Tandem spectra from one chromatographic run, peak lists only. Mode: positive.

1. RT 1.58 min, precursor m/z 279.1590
57.0701  4
69.9971  2
70.0651  17
121.0284  4
149.0233  100
173.0514  7
201.0465  40
219.0565  51

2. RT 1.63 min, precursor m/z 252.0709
64.0599  5
80.9450  10
98.9557  13
104.1070  8
116.9662  53
117.9369  7
126.9504  10
144.9609  100
187.0078  38
229.0550  33

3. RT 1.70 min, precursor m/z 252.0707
72.9291  3
80.9449  12
98.9554  11
116.9661  59
121.1011  4
144.9610  100
187.0079  39
187.9160  5
221.2198  4
229.0546  19

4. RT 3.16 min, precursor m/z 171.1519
55.0553  21
71.9304  8
72.0455  85
72.9380  3
75.9433  3
79.0554  6
81.0710  6
83.0867  24
89.0722  81
89.9412  32
97.0665  4
107.9520  14
111.0459  5
111.0821  4
125.9627  6
130.9684  29
148.9792  55
153.0574  4
153.0927  4
171.1517  100

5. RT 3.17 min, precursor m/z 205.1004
74.0247  3
117.0716  3
118.0667  34
132.0824  9
142.0669  3
143.0745  4
144.0827  18
146.0620  86
149.0255  2
159.0942  10
170.0621  7
188.0731  100

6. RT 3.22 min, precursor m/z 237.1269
61.0756  2
70.0660  3
86.0975  13
87.1011  3
103.0557  3
104.0299  2
107.0508  2
120.0825  100
131.0509  4
140.0902  2
166.0886  76
191.1210  7
213.7524  2
213.9262  3
237.1266  9

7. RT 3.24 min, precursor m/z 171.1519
50.8976  2
55.0554  19
69.0711  4
71.9304  7
72.0455  89
79.0554  5
83.0868  22
89.0722  84
89.9412  34
100.1140  3
107.9523  17
111.0455  8
111.0818  5
125.9630  6
130.9685  33
139.9528  4
148.9792  55
171.1516  100

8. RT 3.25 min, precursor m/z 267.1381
56.0505  19
57.0345  3
58.0662  5
74.0611  100
84.0457  4
91.0554  2
105.0715  2
120.0825  53
141.1476  2
166.0888  37
221.1316  7
249.1269  5
267.1376  25

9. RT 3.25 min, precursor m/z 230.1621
55.0553  5
57.0709  4
62.0934  5
69.0710  8
70.0661  30
70.0744  6
71.0695  13
72.0819  42
86.0976  100
87.1009  58
116.0724  96
117.0757  73
213.7501  5
230.1608  31

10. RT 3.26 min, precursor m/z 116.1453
57.0709  1
70.0662  11
72.0453  1
72.0818  3
74.0247  1
74.0975  48
88.0769  1
98.0977  1
116.1451  100

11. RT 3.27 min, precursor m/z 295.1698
56.0504  4
72.0818  3
84.0455  61
85.0296  2
86.0976  76
102.0563  8
107.0502  2
120.0825  100
123.0453  2
131.0513  2
136.0773  7
165.0575  3
166.0887  39
182.0840  7
186.0942  4
231.1161  26
277.1219  38
295.1691  4

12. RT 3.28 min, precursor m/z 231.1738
55.0553  9
72.0819  100
86.0977  85
132.1037  5
185.1673  6
231.1736  15

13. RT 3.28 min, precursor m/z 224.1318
53.0395  2
58.0662  14
60.0819  8
69.0712  1
77.0396  3
79.0554  21
84.0822  1
91.0556  15
93.0713  58
95.0504  3
103.0557  3
105.0461  2
107.0508  2
113.9655  3
119.0507  9
120.0825  4
121.0666  23
136.0777  6
155.9771  3
165.0571  44
177.9585  2
200.9758  3
224.1313  100

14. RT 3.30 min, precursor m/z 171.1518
55.0554  25
71.9304  6
72.0455  97
79.0552  3
83.0868  27
89.0723  100
89.9412  37
107.0871  5
107.9520  20
111.0457  8
111.0823  13
125.9627  6
130.9683  35
135.0450  4
148.9794  72
171.1517  96

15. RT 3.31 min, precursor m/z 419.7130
57.0710  43
60.0454  13
70.0662  58
71.0866  100
72.0820  4
74.0611  5
84.0454  9
84.0817  6
85.1024  45
86.0975  17
91.8589  5
98.0612  6
102.0571  8
116.0723  16
120.0826  68
127.1503  9
149.0255  80
161.0945  6
180.0751  5
184.9706  5
197.9942  5
201.1281  4
252.1358  7

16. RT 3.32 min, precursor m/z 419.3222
57.0710  65
60.0454  12
70.0662  29
71.0867  100
72.0819  7
84.0819  11
85.1024  56
86.0976  12
98.0617  8
102.0564  14
116.0722  8
120.0828  46
126.0567  6
127.1500  15
146.0990  6
149.0255  97
171.8147  6
198.8102  5
201.0899  8
201.1249  6
219.1357  10
310.3103  7

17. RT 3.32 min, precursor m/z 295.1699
56.0506  3
84.0457  42
86.0977  100
102.0566  7
120.0826  74
136.0783  8
165.0569  3
166.0889  30
182.0840  11
186.0939  3
231.1163  19
259.1108  3
277.1222  28
295.1708  6

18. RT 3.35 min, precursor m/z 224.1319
53.0396  3
58.0662  16
60.0818  8
77.0397  2
79.0554  22
91.0556  14
93.0713  67
95.0505  6
103.0557  2
105.0463  4
113.9654  3
119.0509  7
121.0666  24
132.9612  2
137.9663  2
141.9616  2
155.9769  4
159.9713  2
165.0570  34
177.9592  3
200.9756  4
224.1313  100

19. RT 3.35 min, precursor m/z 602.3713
60.0454  4
60.0569  4
70.0663  24
72.0820  28
84.0819  4
86.0977  100
115.0882  5
116.0725  9
117.0679  5
134.9510  3
142.0990  5
143.1199  9
145.0630  4
158.0948  10
171.1141  3
175.1220  15
258.1480  14
531.9039  3
602.3718  75

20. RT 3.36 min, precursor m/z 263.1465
69.0709  7
70.0662  23
86.0977  100
104.0543  2
133.0340  3
150.0609  9
263.1450  12

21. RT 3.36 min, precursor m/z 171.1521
55.0552  21
64.9496  3
65.0442  3
71.9303  6
72.0455  86
72.9383  5
79.0555  4
81.0712  3
83.0866  25
89.0722  80
89.9413  23
93.0712  6
107.9519  14
111.0458  15
111.0823  9
125.0616  6
125.0979  3
125.9631  7
130.9685  27
135.0819  3
148.0212  4
148.9792  57
171.1517  100

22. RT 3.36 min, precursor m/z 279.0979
57.0681  2
57.0710  3
57.9171  2
81.0713  3
84.0816  2
85.0294  3
99.0818  2
149.0256  72
173.0542  7
201.0496  38
205.0890  3
209.7849  2
219.0602  42
265.0739  2
279.0974  100

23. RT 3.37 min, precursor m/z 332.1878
53.0814  5
55.0554  6
58.0664  5
72.0819  43
76.9085  5
84.0457  46
84.0823  11
86.0977  100
102.0566  87
118.0875  6
121.1032  7
127.0878  7
132.1041  49
139.1138  11
155.0836  27
173.0945  52
187.1102  24
199.1851  11
201.0903  71
203.1281  8
215.1047  7
259.1945  24
332.1854  9

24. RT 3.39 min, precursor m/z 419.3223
53.0033  5
56.0504  5
57.0710  71
70.0663  6
71.0866  100
72.0820  6
74.0612  8
84.0457  7
85.1024  65
86.0978  24
105.9246  7
117.8414  6
127.1494  11
132.1043  7
149.0256  87
219.1388  10
230.9566  6
233.1554  7
288.1242  8
403.4302  7

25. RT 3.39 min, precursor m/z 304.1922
56.0506  11
69.0711  4
72.0819  10
74.0611  69
83.0617  6
84.0456  9
86.0976  39
100.0774  24
101.0725  20
107.0508  8
110.0619  8
111.1186  8
113.0615  12
127.0886  8
132.1038  30
144.8511  4
145.0994  84
173.0947  100
180.8902  5
199.1720  4
203.1422  10
208.8855  4
215.1428  5
226.8961  8
233.1539  11
267.2879  4
286.1799  7
304.1921  7

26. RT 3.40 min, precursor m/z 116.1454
57.0710  2
70.0663  6
71.0502  1
72.0454  2
72.0819  3
74.0975  45
74.9388  2
98.0981  3
116.1452  100

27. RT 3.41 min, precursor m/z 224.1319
53.0398  2
58.0663  13
60.0819  7
77.0397  2
79.0554  21
91.0556  15
93.0713  59
95.0505  3
103.0555  3
105.0464  4
113.9656  2
119.0509  8
121.0667  22
155.9765  4
165.0571  35
200.9757  4
224.1314  100

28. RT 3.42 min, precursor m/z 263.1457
56.0506  2
70.0662  71
86.0977  100
104.0545  4
120.0823  2
133.0336  4
150.0606  14
263.1446  21

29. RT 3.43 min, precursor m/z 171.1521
50.9407  2
55.0554  17
67.0554  3
71.9304  9
72.0455  83
72.9381  4
79.0553  5
83.0867  26
89.0722  72
89.9412  29
96.0171  3
107.0870  4
107.9519  15
111.0456  13
111.0820  8
125.0617  4
125.9631  4
130.9682  31
146.1720  3
148.9793  51
153.0930  4
171.1518  100

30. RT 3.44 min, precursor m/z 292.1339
60.0455  30
64.9347  3
70.0659  5
72.0818  5
85.0410  5
86.0975  7
87.0993  4
102.1108  4
112.1014  4
115.0518  10
118.0666  10
130.0670  16
132.0827  12
144.0831  14
146.0623  42
159.0941  10
170.0623  8
187.0886  6
188.0735  100
205.1001  47
245.0964  7
246.1271  14
292.1336  40

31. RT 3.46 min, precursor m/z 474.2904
55.0554  7
60.0567  15
70.0661  51
72.0819  50
74.0611  16
84.0459  8
84.0819  13
86.0978  73
113.1095  11
116.0725  24
129.1042  9
130.0673  12
132.0829  12
141.1038  36
143.1203  10
159.0939  52
175.1215  34
228.1396  7
275.8950  7
317.9325  7
328.8898  7
371.6843  8
474.2888  100

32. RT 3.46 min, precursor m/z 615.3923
52.9458  4
60.0566  5
70.0662  20
72.0056  5
72.0819  61
84.0458  10
86.0977  45
102.0565  10
116.0723  6
142.0992  6
156.1049  6
158.0938  10
175.1217  16
183.1152  15
185.1676  8
201.1259  31
229.1213  15
257.1641  6
357.8908  5
361.0974  5
615.3917  100

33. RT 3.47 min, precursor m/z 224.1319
53.0395  3
53.9437  1
56.9432  1
58.0662  15
60.0818  6
71.0445  1
77.0396  3
79.0554  23
91.0555  14
93.0713  61
95.0504  4
105.0464  5
119.0509  8
121.0667  19
141.9610  2
155.9773  4
159.9715  3
165.0572  41
177.0150  2
200.9754  5
224.1314  100

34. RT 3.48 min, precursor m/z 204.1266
64.9795  4
79.0552  4
81.0710  24
109.0665  100
111.0460  7
123.0825  29
127.0771  9
141.0928  11
169.0885  72
187.0991  9
195.1487  5

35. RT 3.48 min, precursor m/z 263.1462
56.0506  2
70.0662  28
86.0977  100
104.0544  4
131.0707  3
133.0331  3
147.0652  3
150.0609  17
169.1363  5
189.0773  8
206.1032  3
263.1472  12

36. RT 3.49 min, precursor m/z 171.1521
55.0553  19
65.8833  3
67.0553  4
69.0712  3
71.9304  7
72.0455  89
83.0868  29
89.0723  78
89.9413  27
93.0713  4
107.9519  15
111.0457  14
111.0821  6
125.0992  3
125.9627  7
130.9683  26
148.9793  49
153.0929  6
171.1519  100

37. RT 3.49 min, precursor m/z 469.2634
60.0455  2
60.0566  7
70.0663  26
72.0819  5
86.0976  3
87.0569  4
103.0559  3
110.0727  13
112.0883  5
115.0880  4
116.0725  12
120.0826  100
130.0995  5
136.0778  6
158.0946  6
175.1212  13
190.1001  6
265.8734  2
267.1544  3
469.2626  50

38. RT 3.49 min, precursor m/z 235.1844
58.0662  3
70.0663  2
86.0977  100
120.0826  17
235.1846  23

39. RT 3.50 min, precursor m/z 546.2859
55.0554  3
69.0710  7
70.0665  3
72.0819  34
84.0456  5
84.0821  2
86.0977  100
102.0566  13
124.0417  4
129.1041  3
141.0679  8
148.0624  7
159.0792  13
170.1266  2
185.1660  4
187.0742  18
213.1634  4
230.8411  2
247.1326  20
300.1595  25
347.7546  3
355.9442  3
370.0113  3
371.2348  6
378.2630  3
399.2296  7
431.9089  3

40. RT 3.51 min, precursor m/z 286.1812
70.0662  100
75.0564  6
86.0976  20
116.0724  53
127.0886  21
143.1202  20
155.0840  22
171.1158  3
229.1578  4
286.1792  12

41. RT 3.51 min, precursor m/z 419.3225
57.0709  49
64.0921  5
65.9779  4
70.0661  7
71.0867  100
72.0818  5
85.1025  58
86.0977  8
112.8467  4
119.0068  5
127.0895  6
127.1500  11
149.0257  93
227.0353  6
357.2229  6

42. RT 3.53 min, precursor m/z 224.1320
53.0396  2
58.0663  13
60.0818  7
77.0396  2
79.0554  20
90.0540  1
91.0557  19
93.0713  60
95.0506  4
102.9496  2
103.0557  3
105.0462  4
113.9658  2
119.0512  7
120.0580  1
121.0667  18
146.1043  2
155.9774  4
159.9718  2
165.0571  34
177.9587  2
200.9751  4
224.1315  100

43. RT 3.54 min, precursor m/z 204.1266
79.0553  5
81.0711  26
83.0796  2
99.0816  4
109.0665  100
111.0458  9
123.0824  30
127.0774  5
141.0934  10
158.1938  2
169.0884  73
187.0991  10
193.1731  2

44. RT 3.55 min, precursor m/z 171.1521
55.0553  22
55.0578  3
57.0406  3
67.0551  3
69.0704  3
71.9304  9
72.0455  86
72.9384  5
79.0553  5
81.0708  3
83.0869  28
89.0722  84
89.9414  24
107.9522  9
111.0456  7
111.0821  8
114.8576  4
125.0618  4
125.0982  4
130.9685  27
148.9793  49
171.1517  100

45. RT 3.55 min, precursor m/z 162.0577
114.9579  4
116.0510  13
116.9738  12
117.9818  11
134.0620  15
139.9843  6
144.0469  11
162.0575  100

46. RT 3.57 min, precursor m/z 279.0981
57.0709  3
149.0256  57
149.0765  2
164.0610  1
173.0543  5
201.0494  29
205.0885  2
219.0602  34
261.1321  2
279.0975  100

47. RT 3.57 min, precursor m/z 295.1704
86.0977  7
91.0556  19
119.0509  14
120.0827  4
136.0778  100
166.0884  2
295.1691  9

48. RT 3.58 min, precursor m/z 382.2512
60.0456  7
70.0662  10
83.0616  12
84.0822  4
86.0978  29
93.0462  5
103.0866  3
110.0730  100
128.1088  4
138.0683  6
173.1312  25
178.1366  23
182.0836  5
201.1268  11
209.9506  3
223.1584  31
251.1539  28
382.2515  19

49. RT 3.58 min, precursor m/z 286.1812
70.0663  47
75.0564  3
86.0977  46
116.0724  100
127.0887  5
143.1201  29
155.0840  3
171.1157  6
243.1632  3

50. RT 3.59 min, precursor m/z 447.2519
55.0555  8
60.0455  17
70.0661  3
72.0819  100
84.0455  9
86.0977  28
102.0566  17
126.0569  6
132.1041  15
171.0791  2
173.1315  6
183.1161  4
199.0736  4
201.1264  32
219.1374  36
229.1217  33
312.1598  3
316.1551  5
330.1703  3
429.2405  6
447.2513  2

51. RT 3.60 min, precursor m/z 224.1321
53.0397  3
58.0663  16
60.0819  9
77.0398  2
79.0555  21
91.0556  18
93.0713  70
95.0506  3
97.9705  1
103.0555  3
105.0463  3
113.9654  4
114.9499  2
119.0510  10
121.0667  24
141.9604  1
155.9772  3
165.0571  36
177.9591  3
200.9748  3
224.1314  100

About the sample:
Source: Mus musculus
Mass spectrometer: Q Exactive
Study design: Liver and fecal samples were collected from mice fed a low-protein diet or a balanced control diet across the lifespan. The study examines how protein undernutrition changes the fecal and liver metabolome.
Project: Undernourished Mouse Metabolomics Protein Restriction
